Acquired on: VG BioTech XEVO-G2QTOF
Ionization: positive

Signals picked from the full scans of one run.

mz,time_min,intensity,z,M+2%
113.965,12.92,2.2e2,-,-
161.979,12.92,1.9e2,-,-
255.923,12.92,1.7e2,-,-
260.910,12.92,1.2e2,-,-
160.982,12.92,3.0e2,-,-
249.909,12.92,2.2e2,-,-
149.935,12.92,1.4e2,-,-
109.523,12.92,1.4e2,-,-
354.842,12.93,3.7e2,-,-
89.504,12.93,2.8e2,-,-
341.806,12.93,2.6e2,-,-
201.941,12.93,1.6e2,-,-
171.149,12.93,1.3e2,-,-
125.962,12.94,2.1e2,-,-
156.965,12.94,1.5e2,-,-
274.855,12.94,1.5e2,-,-
200.972,12.94,1.2e2,-,-
284.917,12.94,3.3e2,-,-
253.911,12.94,1.6e2,-,-
156.996,12.94,1.2e2,-,-
90.508,12.95,3.6e2,-,-
144.977,12.95,2.1e2,-,-
146.980,12.95,2.1e2,-,-
143.039,12.96,4.6e2,-,-
102.011,12.96,3.8e2,-,-
242.982,12.96,2.9e2,-,-
141.982,12.96,2.6e2,-,-
239.891,12.96,1.8e2,-,-
144.986,12.96,1.8e2,-,-
137.988,12.99,1.5e2,-,-
146.983,13.00,1.9e2,-,-
169.965,13.01,4.3e2,-,-
98.512,13.01,3.4e2,-,-
109.021,13.02,2.2e2,-,-
138.479,13.02,1.5e2,-,-
140.953,13.02,1.5e2,-,-
90.007,13.02,1.4e2,-,-
159.967,13.03,4.7e2,-,-
126.973,13.04,3.5e2,-,-
172.956,13.04,2.4e2,-,-
140.995,13.04,2.0e2,-,-
91.503,13.04,1.6e2,-,-
199.987,13.05,4.8e2,-,-
165.981,13.05,2.4e2,-,-
155.994,13.05,1.6e2,-,-
155.988,13.05,1.4e2,-,-
111.966,13.05,1.4e2,-,-
174.955,13.05,1.3e2,-,-
181.980,13.05,1.2e2,-,-
154.966,13.06,4.4e2,-,-
180.989,13.06,2.1e2,-,-
138.996,13.06,1.8e2,-,-
111.984,13.06,1.7e2,-,-
193.928,13.08,3.7e2,-,-
147.970,13.08,1.9e2,-,-
200.994,13.08,1.8e2,-,-
172.959,13.08,1.6e2,-,-
258.883,13.09,2.7e2,-,-
96.957,13.09,2.4e2,-,-
139.990,13.09,2.3e2,-,-
112.956,13.09,1.3e2,-,-
186.980,13.12,2.9e2,-,-
234.944,13.12,2.4e2,-,-
282.910,13.12,1.5e2,-,-
137.985,13.12,1.5e2,-,-
275.888,13.12,1.4e2,-,-
115.966,13.12,1.4e2,-,-
149.954,13.12,1.2e2,-,-
234.954,13.13,1.4e2,-,-
108.961,13.13,1.2e2,-,-
182.962,13.15,4.8e2,-,-
114.970,13.15,2.2e2,-,-
111.984,13.15,2.1e2,-,-
154.968,13.16,3.8e2,-,-
208.945,13.16,1.6e2,-,-
126.956,13.16,1.4e2,-,-
172.973,13.17,1.2e2,-,-
125.965,13.18,1.4e2,-,-
193.931,13.19,3.3e2,-,-
160.962,13.19,1.3e2,-,-
156.965,13.20,4.1e2,-,-
131.965,13.20,1.4e2,-,-
187.956,13.20,1.3e2,-,-
184.957,13.20,1.3e2,-,-
145.929,13.21,2.4e2,-,-
241.887,13.22,1.8e2,-,-
183.986,13.22,2.7e2,-,-
236.933,13.26,1.5e2,-,-
180.991,13.27,2.1e2,-,-
193.927,13.27,1.7e2,-,-
153.125,13.27,1.2e2,-,-
111.967,13.27,1.2e2,-,-
159.968,13.27,4.2e2,-,-
130.010,13.27,2.5e2,-,-
131.932,13.27,1.8e2,-,-
172.978,13.27,1.5e2,-,-
140.997,13.27,1.4e2,-,-
96.960,13.28,4.0e2,-,-
145.952,13.28,2.3e2,-,-
114.966,13.28,1.6e2,-,-
